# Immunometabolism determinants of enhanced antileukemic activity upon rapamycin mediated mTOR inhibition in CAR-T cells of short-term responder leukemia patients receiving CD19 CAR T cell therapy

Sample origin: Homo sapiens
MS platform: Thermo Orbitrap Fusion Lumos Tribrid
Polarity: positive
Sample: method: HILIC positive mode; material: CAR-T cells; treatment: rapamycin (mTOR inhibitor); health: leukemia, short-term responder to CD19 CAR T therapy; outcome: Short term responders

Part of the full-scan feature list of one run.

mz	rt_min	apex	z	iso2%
165.1134	0.80	4.2e5	-	-
191.1543	0.80	1.5e5	-	-
125.0597	0.80	1.1e5	-	-
131.1624	0.81	1.5e5	-	-
194.1176	0.81	1.3e5	-	-
209.1172	0.81	1.1e5	-	-
364.1421	0.82	1.4e5	-	-
200.1281	0.82	1.3e5	-	-
81.0447	0.83	8.0e5	-	-
214.2529	0.84	1.4e5	-	-
330.2639	0.85	2.1e5	-	-
235.9132	0.85	1.9e5	-	-
233.9149	0.85	1.9e5	-	-
337.1427	0.85	1.5e5	-	-
144.9755	0.86	2.2e5	-	-
100.0757	0.87	7.0e5	-	-
454.4253	0.87	2.0e5	-	-
115.0754	0.87	1.8e5	-	-
121.9662	0.88	1.1e6	-	-
156.1131	0.88	4.9e5	-	-
208.1696	0.88	2.5e5	-	-
121.1012	0.88	1.9e5	-	-
251.1853	0.88	1.8e5	-	-
290.1602	0.88	1.7e5	-	-
103.1310	0.89	1.0e6	-	-
239.1490	0.89	4.7e5	-	-
137.0961	0.89	1.7e5	-	-
126.9720	0.89	1.2e5	-	-
346.1314	0.89	1.2e5	-	-
81.0447	0.90	6.7e5	-	-
144.9892	0.90	2.6e5	-	-
548.3271	0.90	1.1e5	-	-
111.0804	0.91	2.2e5	-	-
293.2225	0.91	1.3e5	-	-
144.9909	0.91	1.1e5	-	-
102.1305	0.92	1.8e5	-	-
254.0242	0.92	1.5e5	-	-
492.3235	0.94	1.1e6	1	-
419.2347	0.94	4.5e5	1	-
363.1721	0.94	2.7e5	-	-
196.1445	0.94	1.5e5	-	-
348.2016	0.95	1.1e5	-	-
898.7834	0.96	1.1e6	1	-
896.7684	0.96	4.5e5	1	-
874.7834	0.96	4.1e5	1	-
872.7684	0.96	3.8e5	1	-
157.1699	0.96	1.5e5	-	-
871.7569	0.96	1.5e5	-	-
894.7532	0.96	1.4e5	-	-
108.0808	0.96	1.4e5	-	-
684.2029	0.97	7.6e5	1	-
721.5060	0.97	6.2e5	1	-
876.7987	0.97	4.7e5	-	-
714.6237	0.97	3.2e5	-	-
848.7684	0.97	3.0e5	-	-
772.6642	0.97	2.1e5	-	-
579.5344	0.98	9.7e5	1	-
642.6031	0.98	9.0e5	1	-
281.0511	0.98	8.9e5	-	-
399.3469	0.98	8.0e5	-	-
628.5511	0.98	7.4e5	1	-
665.6078	0.98	5.8e5	1	-
776.2315	0.98	5.4e5	1	61
607.3917	0.98	4.2e5	-	-
614.5721	0.98	3.9e5	-	-
639.5558	0.98	3.7e5	-	-
359.0283	0.98	3.4e5	-	-
850.2496	0.98	3.4e5	-	-
382.0447	0.98	3.3e5	-	-
672.6142	0.98	3.0e5	-	-
639.3387	0.98	2.5e5	-	-
482.4050	0.98	2.4e5	-	-
852.2497	0.98	2.2e5	-	-
299.0620	0.99	1.4e6	-	-
605.5504	0.99	1.3e6	1	-
698.4984	0.99	1.2e6	1	-
702.2132	0.99	1.1e6	1	41
696.3611	0.99	9.2e5	-	-
682.6055	0.99	8.9e5	1	22
339.2893	0.99	8.4e5	-	-
415.0368	0.99	8.1e5	1	-
322.0778	0.99	7.5e5	-	-
429.0887	0.99	7.4e5	1	-
682.3628	0.99	5.4e5	-	-
593.5135	0.99	4.9e5	-	-
308.0259	0.99	4.8e5	-	-
641.5713	0.99	3.3e5	-	-
343.3112	0.99	2.7e5	-	-
248.0590	1.00	1.2e6	-	-
393.0865	1.00	7.6e5	-	-
70.9242	1.00	7.5e5	-	-
72.8161	1.00	4.5e5	-	-
159.3255	1.00	3.9e5	-	-
678.3313	1.00	2.8e5	-	-
71.0345	1.00	2.5e5	-	-
531.4079	1.00	2.4e5	-	-
653.5712	1.01	1.2e6	1	-
72.8148	1.01	9.0e5	-	-
391.2841	1.01	5.1e5	-	-
337.0236	1.01	3.8e5	-	-
159.3293	1.01	2.5e5	-	-
163.5822	1.01	2.5e5	-	-
512.4151	1.01	1.8e5	-	-
688.6082	1.02	1.2e6	1	-
445.1201	1.02	1.2e6	1	19
263.1279	1.02	8.4e5	-	-
659.2867	1.02	4.8e5	-	-
577.5188	1.02	4.8e5	-	-
387.3106	1.02	4.1e5	-	-
670.4676	1.02	3.3e5	-	-
579.1675	1.02	3.2e5	-	-
283.1753	1.02	2.5e5	-	-
539.2558	1.02	2.4e5	-	-
301.0587	1.02	2.3e5	-	-
495.4046	1.02	2.1e5	-	-
373.0802	1.02	1.9e5	-	-
551.6318	1.02	1.8e5	-	-
225.0607	1.02	1.8e5	-	-
297.0827	1.03	1.2e6	1	-
415.3418	1.03	1.1e6	1	-
361.2219	1.03	3.0e5	-	-
224.0632	1.03	2.8e5	-	-
565.5663	1.04	7.6e5	-	-
149.0233	1.04	7.0e5	-	-
463.1307	1.04	5.9e5	-	-
407.2792	1.04	3.5e5	-	-
279.2318	1.04	3.2e5	-	-
103.1310	1.05	1.1e6	-	-
741.3998	1.05	1.0e6	-	-
267.1228	1.05	7.7e5	-	-
537.5352	1.05	7.5e5	-	-
323.1854	1.05	6.4e5	-	-
297.2427	1.05	6.0e5	-	-
564.2951	1.05	5.0e5	-	-
269.2113	1.05	4.1e5	-	-
589.3267	1.05	3.9e5	-	-
294.2065	1.05	3.8e5	-	-
596.1931	1.05	3.6e5	-	-
624.6275	1.05	3.4e5	-	-
331.1457	1.05	3.4e5	-	-
145.9792	1.05	3.3e5	-	-
266.9251	1.05	2.9e5	-	-
593.5989	1.05	2.7e5	-	-
283.2268	1.05	2.6e5	-	-
311.1855	1.05	2.5e5	-	-
344.2277	1.05	2.3e5	-	-
305.2477	1.05	2.3e5	-	-
674.4620	1.06	1.0e6	1	-
321.2425	1.06	1.0e6	-	-
622.6132	1.06	8.9e5	1	-
413.1959	1.06	7.7e5	-	-
670.3271	1.06	7.3e5	-	-
646.6133	1.06	6.8e5	1	-
653.3004	1.06	6.5e5	-	-
627.2845	1.06	6.4e5	-	-
267.1720	1.06	5.3e5	-	-
303.2322	1.06	4.8e5	-	-
395.2426	1.06	4.2e5	-	-
689.4250	1.06	3.7e5	-	-
690.3079	1.06	3.6e5	-	-
385.3465	1.06	3.6e5	-	-
547.2693	1.06	3.5e5	-	-
98.9841	1.06	3.5e5	-	-
333.3000	1.06	3.3e5	-	-
121.1011	1.06	3.2e5	-	-
265.2162	1.06	3.0e5	-	-
235.1481	1.06	2.8e5	-	-
311.2945	1.06	2.6e5	-	-
75.9285	1.06	2.2e5	-	-
604.6024	1.07	1.3e6	1	-
548.5400	1.07	8.7e5	1	-
628.6023	1.07	8.1e5	1	-
319.2300	1.07	8.1e5	-	-
576.5714	1.07	5.4e5	-	-
602.5867	1.07	4.1e5	-	-
282.2792	1.07	4.1e5	-	-
237.1850	1.07	3.9e5	-	-
449.1485	1.07	3.8e5	-	-
620.5969	1.07	3.7e5	-	-
111.0804	1.07	3.5e5	-	-
616.6011	1.07	3.3e5	-	-
443.2057	1.07	3.3e5	-	-
383.3307	1.07	2.6e5	-	-
283.2633	1.07	2.5e5	-	-
137.0651	1.07	2.3e5	-	-
137.0961	1.07	2.2e5	-	-
311.2219	1.07	2.0e5	-	-
181.0335	1.07	1.8e5	-	-
259.1694	1.08	1.3e6	1	-
163.1481	1.08	1.0e6	-	-
227.1644	1.08	7.4e5	-	-
398.3414	1.08	7.2e5	-	-
543.3429	1.08	6.9e5	-	-
211.1692	1.08	6.8e5	-	-
209.1775	1.08	6.8e5	-	-
405.1590	1.08	6.3e5	-	-
181.1587	1.08	6.3e5	-	-
376.2594	1.08	6.0e5	-	-
566.5504	1.08	5.5e5	-	-
393.2861	1.08	5.1e5	-	-
